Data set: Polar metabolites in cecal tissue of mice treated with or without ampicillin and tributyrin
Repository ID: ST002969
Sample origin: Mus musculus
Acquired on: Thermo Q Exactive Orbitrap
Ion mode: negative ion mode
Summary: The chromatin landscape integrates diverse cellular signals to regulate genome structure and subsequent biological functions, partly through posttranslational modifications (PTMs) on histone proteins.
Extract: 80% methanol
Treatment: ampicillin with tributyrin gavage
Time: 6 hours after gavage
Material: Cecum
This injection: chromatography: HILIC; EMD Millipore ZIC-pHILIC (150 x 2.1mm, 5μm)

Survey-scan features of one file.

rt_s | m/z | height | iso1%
135 | 843.560 | 1.3e6 | -
135 | 734.512 | 1.3e6 | 49
135 | 504.273 | 1.1e6 | 34
135 | 694.482 | 9.9e5 | 36
135 | 708.498 | 9.6e5 | 45
135 | 760.493 | 9.2e5 | 52
135 | 696.498 | 7.7e5 | -
135 | 712.493 | 7.7e5 | 37
135 | 718.482 | 6.2e5 | -
135 | 838.597 | 5.2e5 | 42
135 | 732.497 | 5.0e5 | -
136 | 227.202 | 2.6e6 | 16
136 | 241.217 | 5.4e5 | -
136 | 826.561 | 7.9e6 | 49
136 | 830.592 | 6.9e6 | 49
136 | 852.576 | 2.9e6 | 56
136 | 825.548 | 8.4e5 | -
136 | 672.498 | 7.2e5 | 42
136 | 810.565 | 6.4e5 | 50
136 | 840.540 | 5.4e5 | -
138 | 269.212 | 5.6e5 | 19
138 | 846.587 | 1.7e6 | -
138 | 788.582 | 4.9e5 | -
140 | 828.576 | 5.9e6 | 48
140 | 842.556 | 2.1e6 | -
140 | 824.546 | 1.5e6 | -
141 | 295.228 | 6.9e5 | 24
141 | 293.176 | 6.9e5 | 20
142 | 802.561 | 1.8e7 | 46
142 | 804.576 | 1.1e7 | 46
142 | 818.556 | 4.5e6 | 50
142 | 820.570 | 2.8e6 | 46
142 | 555.273 | 2.4e6 | 29
142 | 800.545 | 2.2e6 | 46
142 | 844.571 | 1.6e6 | 49
142 | 509.289 | 9.5e5 | 34
142 | 816.541 | 6.1e5 | 41
142 | 621.401 | 5.6e5 | 35
143 | 199.170 | 1.4e6 | 14
143 | 239.165 | 6.2e5 | 17
143 | 507.273 | 1.3e6 | 26
147 | 483.273 | 7.9e5 | 24
149 | 857.519 | 4.8e6 | 52
149 | 861.550 | 2.1e6 | 48
149 | 855.504 | 1.1e6 | 53
149 | 838.560 | 9.1e5 | 48
151 | 834.528 | 5.5e6 | 60
151 | 810.530 | 3.3e6 | 49
151 | 859.533 | 2.6e6 | 46
152 | 171.139 | 2.8e6 | 11
152 | 833.519 | 3.9e6 | -
154 | 786.530 | 2.1e6 | 43
154 | 540.337 | 9.3e5 | -
156 | 788.547 | 2.2e6 | 45
156 | 538.321 | 1.0e6 | 34
159 | 157.123 | 4.9e6 | 9
159 | 187.134 | 1.4e6 | 10
159 | 87.045 | 1.3e6 | 4
161 | 106.041 | 1.7e7 | 5
161 | 107.036 | 1.4e6 | -
161 | 109.041 | 1.1e6 | 5
161 | 110.036 | 8.7e5 | -
161 | 145.052 | 8.5e5 | 7
161 | 92.026 | 7.8e5 | -
161 | 132.057 | 7.7e5 | 6
161 | 91.030 | 7.2e5 | -
161 | 120.057 | 6.9e5 | -
161 | 65.014 | 6.2e5 | -
161 | 133.052 | 5.6e5 | -
161 | 130.041 | 5.2e5 | -
162 | 745.552 | 8.5e5 | 42
163 | 151.040 | 1.3e6 | 9
163 | 747.566 | 4.1e6 | 44
163 | 494.258 | 5.2e5 | -
165 | 270.117 | 9.2e5 | 14
165 | 763.561 | 1.7e6 | 45
168 | 143.108 | 5.9e6 | 8
168 | 121.030 | 1.0e6 | 7
168 | 258.117 | 6.5e5 | 14
169 | 579.391 | 2.7e6 | 42
169 | 577.375 | 6.0e5 | 28
170 | 127.113 | 7.3e5 | -
171 | 540.331 | 5.9e7 | 27
171 | 568.362 | 3.1e7 | 30
171 | 512.269 | 2.0e7 | 26
171 | 498.290 | 1.4e7 | 31
171 | 554.316 | 1.3e7 | 36
171 | 524.278 | 8.5e6 | 26
171 | 564.331 | 7.6e6 | 29
171 | 566.347 | 7.5e6 | 34
171 | 584.357 | 6.9e6 | 30
171 | 570.310 | 2.2e6 | 26
171 | 496.274 | 2.0e6 | 33
171 | 588.331 | 2.0e6 | 32
171 | 528.310 | 1.9e6 | 33
171 | 580.326 | 1.6e6 | 37
171 | 582.342 | 1.6e6 | 25
171 | 508.340 | 1.3e6 | 38
171 | 483.117 | 1.0e6 | -
171 | 612.332 | 9.1e5 | 32
171 | 510.253 | 8.6e5 | 44
171 | 492.346 | 7.2e5 | -
171 | 494.326 | 6.0e5 | -
171 | 595.385 | 5.2e5 | -
171 | 504.310 | 5.0e5 | -
172 | 115.077 | 7.3e6 | 6
172 | 248.080 | 3.1e6 | 27
172 | 129.056 | 2.5e6 | -
172 | 237.125 | 2.1e6 | 14
172 | 159.103 | 1.6e6 | 9
172 | 348.102 | 1.6e6 | 18
172 | 112.986 | 1.4e6 | -
172 | 225.017 | 1.4e6 | 6
172 | 242.176 | 1.4e6 | -
172 | 87.045 | 1.0e6 | -
172 | 202.109 | 9.9e5 | 9
172 | 129.092 | 9.3e5 | -
172 | 171.103 | 8.1e5 | 8
172 | 145.087 | 6.8e5 | -
172 | 241.072 | 6.1e5 | 24
172 | 311.223 | 5.7e5 | 19
172 | 175.061 | 5.6e5 | -
172 | 269.046 | 5.6e5 | 15
172 | 188.039 | 5.5e5 | 7
172 | 138.020 | 5.0e5 | -
172 | 514.284 | 4.3e8 | 29
172 | 500.279 | 2.1e7 | 31
172 | 478.294 | 1.3e7 | 26
172 | 556.327 | 1.2e7 | 32
172 | 480.310 | 9.6e6 | 26
172 | 464.315 | 5.4e6 | 40
172 | 452.279 | 5.3e6 | 25
172 | 476.278 | 4.5e6 | 22
172 | 498.263 | 4.4e6 | 30
172 | 595.289 | 4.2e6 | 28
172 | 530.279 | 3.6e6 | 28
172 | 619.290 | 3.4e6 | 33
172 | 597.305 | 2.8e6 | 29
172 | 526.296 | 2.7e6 | 34
172 | 462.299 | 2.6e6 | 32
172 | 599.321 | 2.1e6 | 27
172 | 522.284 | 1.2e6 | 37
172 | 450.263 | 1.1e6 | 29
172 | 571.289 | 1.1e6 | -
172 | 621.305 | 1.1e6 | 36
172 | 449.328 | 1.1e6 | 30
172 | 538.315 | 9.3e5 | -
172 | 502.294 | 8.4e5 | -
172 | 528.264 | 8.3e5 | -
172 | 552.312 | 8.3e5 | -
172 | 553.307 | 8.3e5 | -
172 | 795.454 | 7.4e5 | 45
172 | 643.289 | 6.4e5 | 65
172 | 526.351 | 5.6e5 | 46
172 | 506.325 | 5.6e5 | -
172 | 631.385 | 5.5e5 | 48
172 | 617.273 | 5.1e5 | -
172 | 497.168 | 5.0e5 | -
172 | 765.443 | 5.0e5 | -
172 | 579.322 | 5.0e5 | -
172 | 572.325 | 4.8e5 | -
174 | 149.001 | 2.0e6 | 4
174 | 524.299 | 2.2e6 | 26
174 | 544.307 | 5.8e5 | 39
194 | 75.009 | 1.4e7 | 2
214 | 165.078 | 7.3e5 | -
216 | 107.036 | 1.9e6 | 4
216 | 107.045 | 6.9e5 | -
216 | 145.052 | 6.8e5 | 7
216 | 91.030 | 5.1e5 | 5
218 | 349.002 | 5.4e6 | 17
232 | 98.949 | 1.5e6 | -
232 | 100.946 | 4.8e5 | -
234 | 241.039 | 5.9e5 | 7
238 | 112.986 | 3.0e6 | 2
238 | 68.996 | 5.1e5 | -
245 | 107.036 | 2.0e6 | -
245 | 109.041 | 1.1e6 | -
245 | 110.036 | 9.5e5 | 4
245 | 65.014 | 8.0e5 | 3
245 | 92.026 | 7.3e5 | 5
245 | 145.052 | 7.3e5 | -
245 | 132.057 | 7.0e5 | 6
245 | 91.030 | 6.6e5 | -
245 | 121.052 | 4.9e5 | -
251 | 857.519 | 2.1e6 | 49
255 | 333.007 | 6.5e6 | 16
257 | 859.533 | 1.2e6 | 47
258 | 182.046 | 5.0e5 | 9
260 | 188.039 | 1.6e6 | 8
260 | 861.550 | 1.0e6 | 50
264 | 833.519 | 2.0e6 | -
266 | 116.907 | 1.2e6 | -
266 | 118.904 | 1.2e6 | -
268 | 834.528 | 2.5e6 | 63
272 | 836.542 | 9.8e5 | 41
273 | 810.530 | 1.6e6 | 49
275 | 180.034 | 1.1e6 | 5
275 | 87.045 | 7.5e5 | 4
279 | 132.057 | 7.0e5 | -
279 | 91.030 | 5.5e5 | -
279 | 133.052 | 5.0e5 | -
279 | 121.052 | 4.9e5 | -
282 | 207.012 | 1.3e7 | 11
282 | 159.103 | 6.5e5 | 7
284 | 129.056 | 3.0e6 | 6
284 | 199.007 | 6.3e5 | -
286 | 498.290 | 1.7e7 | 29
286 | 568.362 | 9.8e6 | 30
286 | 584.357 | 5.6e6 | 33
286 | 579.391 | 1.8e6 | 38
286 | 496.274 | 1.3e6 | 33
286 | 582.342 | 1.2e6 | 34
286 | 588.331 | 6.0e5 | 32
286 | 483.116 | 6.0e5 | -
288 | 115.077 | 4.3e6 | 6
288 | 83.025 | 3.2e6 | 3
288 | 137.024 | 1.9e6 | 7
288 | 174.023 | 1.4e6 | -
288 | 512.269 | 1.8e7 | 30
288 | 554.316 | 1.7e7 | 30
288 | 556.327 | 1.2e7 | 28
288 | 564.331 | 2.8e6 | 33
288 | 570.311 | 2.8e6 | 30
288 | 566.347 | 2.4e6 | 32
288 | 580.326 | 1.2e6 | 32
288 | 494.326 | 6.2e5 | 34
288 | 531.300 | 4.8e5 | 42
289 | 106.041 | 1.6e7 | 5
289 | 183.066 | 1.7e6 | 8
289 | 237.124 | 1.7e6 | 14
289 | 137.028 | 1.7e6 | 7
289 | 242.176 | 9.8e5 | 14
289 | 207.060 | 9.7e5 | 9
289 | 82.041 | 9.5e5 | -
289 | 65.014 | 9.1e5 | -
289 | 255.088 | 8.0e5 | 25
289 | 121.041 | 7.9e5 | 4
289 | 91.030 | 6.7e5 | -
289 | 181.992 | 6.3e5 | -
289 | 171.012 | 5.8e5 | -
289 | 120.057 | 5.2e5 | -
290 | 540.331 | 2.5e7 | 27
290 | 500.279 | 1.8e7 | 30
290 | 524.278 | 6.5e6 | 31
290 | 462.299 | 2.1e6 | 26
290 | 526.296 | 1.5e6 | 23
290 | 528.311 | 1.3e6 | 29
290 | 510.253 | 7.1e5 | 33
290 | 502.295 | 5.8e5 | -
290 | 538.315 | 5.6e5 | 22
291 | 248.080 | 5.9e6 | 26
291 | 129.019 | 1.7e6 | 5
291 | 219.015 | 1.3e6 | -
291 | 348.102 | 1.1e6 | 16
291 | 401.164 | 7.0e5 | 21
291 | 115.040 | 5.1e5 | -
291 | 111.009 | 5.0e5 | -
291 | 249.078 | 4.8e5 | 28
292 | 514.284 | 3.5e8 | 29
292 | 478.294 | 1.2e7 | 28
292 | 480.310 | 7.3e6 | 25
292 | 452.278 | 5.6e6 | 27
292 | 464.315 | 4.4e6 | 33
292 | 476.278 | 4.3e6 | 28
292 | 498.263 | 3.8e6 | 29
292 | 449.328 | 1.5e6 | 30
292 | 497.168 | 1.4e6 | 35
292 | 450.263 | 1.1e6 | 25
292 | 619.290 | 8.7e5 | 43
293 | 134.047 | 9.7e5 | 5
293 | 200.078 | 9.0e5 | 24
293 | 101.061 | 8.3e5 | 7
293 | 786.530 | 1.3e6 | 49
293 | 438.300 | 7.2e5 | 23
293 | 466.331 | 7.1e5 | -
293 | 812.543 | 4.8e5 | -
293 | 621.304 | 4.8e5 | -
295 | 60.009 | 1.6e6 | -
295 | 788.546 | 1.7e6 | 56
297 | 125.036 | 2.6e6 | 5
297 | 151.051 | 4.9e5 | -
298 | 241.083 | 6.4e5 | 15
304 | 91.030 | 5.0e5 | -
326 | 395.007 | 7.8e5 | 15
326 | 441.013 | 1.8e6 | 16
326 | 599.321 | 5.2e5 | -
328 | 445.007 | 5.8e5 | 16
329 | 349.002 | 2.7e6 | 15
330 | 540.969 | 1.5e6 | 18
330 | 538.972 | 1.2e6 | 16
330 | 745.018 | 5.1e5 | 31
331 | 142.958 | 7.1e5 | -
332 | 597.305 | 7.8e5 | -
333 | 348.102 | 1.3e6 | -
339 | 595.289 | 1.4e6 | 28
339 | 521.006 | 1.0e6 | 18
339 | 524.299 | 7.4e5 | -
350 | 333.008 | 1.0e6 | 15
353 | 131.071 | 2.0e6 | 7
353 | 124.991 | 1.8e6 | -
355 | 230.997 | 7.5e5 | 7
355 | 514.285 | 1.3e8 | 29
357 | 517.284 | 1.4e6 | 19
359 | 88.041 | 6.6e5 | -
360 | 111.020 | 4.8e7 | 4
362 | 145.052 | 7.2e5 | -
362 | 82.041 | 5.9e5 | -
362 | 91.030 | 5.2e5 | -
364 | 87.045 | 6.1e7 | 5
366 | 61.988 | 1.1e6 | -
372 | 631.386 | 5.4e5 | 41
384 | 795.455 | 8.9e5 | 47
386 | 121.030 | 2.1e6 | 8
388 | 190.054 | 6.3e5 | 12
390 | 530.280 | 2.8e6 | 30
392 | 465.322 | 8.8e5 | 31
395 | 210.008 | 6.2e5 | 5
401 | 526.296 | 6.7e5 | 31
414 | 133.992 | 2.3e6 | 4
422 | 85.030 | 9.6e5 | -
431 | 106.041 | 8.3e6 | 5
431 | 107.036 | 1.4e6 | 3
431 | 132.057 | 6.2e5 | 8
431 | 145.052 | 5.5e5 | 9
431 | 110.036 | 5.2e5 | -
431 | 82.041 | 5.1e5 | -
433 | 144.067 | 8.6e5 | -
435 | 541.173 | 1.2e6 | 24
437 | 134.047 | 1.0e7 | 6
437 | 312.095 | 6.3e6 | 11
437 | 266.089 | 1.2e6 | 12
437 | 533.187 | 8.4e5 | 22
446 | 137.036 | 1.4e6 | 8
446 | 112.052 | 1.4e6 | 5
452 | 91.040 | 6.6e5 | -
456 | 269.046 | 1.6e6 | 17
456 | 164.986 | 6.4e5 | -
460 | 441.210 | 4.8e5 | 21
461 | 220.101 | 7.7e6 | 9
465 | 109.041 | 5.8e5 | 8
475 | 103.040 | 8.3e5 | 5
475 | 110.976 | 6.5e5 | -
475 | 73.030 | 5.7e5 | -
475 | 62.997 | 5.4e5 | -
481 | 61.988 | 1.3e6 | -
482 | 111.020 | 5.7e6 | 4
482 | 243.062 | 5.0e6 | 10
482 | 82.954 | 1.7e6 | -
482 | 289.068 | 9.6e5 | 15
482 | 84.951 | 5.4e5 | -
483 | 495.118 | 7.8e5 | 21
494 | 87.009 | 1.3e6 | 3
502 | 135.031 | 1.2e7 | 6
505 | 253.051 | 1.0e6 | 15
505 | 115.004 | 6.5e5 | -
505 | 239.077 | 5.0e5 | 10
517 | 109.041 | 6.1e5 | -
519 | 166.054 | 5.0e5 | -
530 | 109.041 | 5.0e5 | 7
531 | 445.078 | 1.4e6 | 24
538 | 61.988 | 7.4e5 | -
546 | 129.019 | 3.0e6 | -
546 | 191.020 | 2.5e6 | 7
548 | 164.072 | 9.5e6 | 9
550 | 174.099 | 9.4e5 | -
551 | 128.010 | 5.5e5 | -
559 | 166.018 | 2.4e6 | 4
559 | 218.103 | 2.1e6 | 10
561 | 88.041 | 6.4e5 | -
561 | 109.041 | 5.1e5 | -
565 | 130.087 | 1.6e7 | 6
565 | 107.036 | 8.6e5 | 6
565 | 137.105 | 7.1e5 | -
570 | 296.617 | 7.1e5 | -
573 | 594.242 | 1.4e6 | 30
578 | 103.040 | 1.8e7 | 5
578 | 59.014 | 2.1e6 | -
578 | 135.031 | 6.4e5 | 5
580 | 267.073 | 5.9e6 | 10
584 | 106.041 | 3.3e6 | -
584 | 83.025 | 8.2e5 | -
584 | 107.036 | 8.0e5 | 4
589 | 61.988 | 3.8e7 | -
591 | 254.015 | 1.8e6 | 8
591 | 236.005 | 5.9e5 | 9
593 | 146.966 | 7.6e5 | -
608 | 72.992 | 6.7e5 | -
609 | 462.192 | 1.5e6 | 21
610 | 106.041 | 2.7e6 | -
610 | 107.036 | 8.0e5 | -
610 | 160.062 | 6.2e5 | -
610 | 71.014 | 5.7e5 | -
610 | 89.052 | 5.6e5 | -
616 | 89.025 | 3.0e8 | 3
616 | 187.042 | 9.8e6 | 7
616 | 186.046 | 2.4e6 | -
618 | 87.009 | 1.4e6 | -
618 | 72.993 | 6.1e5 | -
620 | 89.051 | 5.2e5 | -
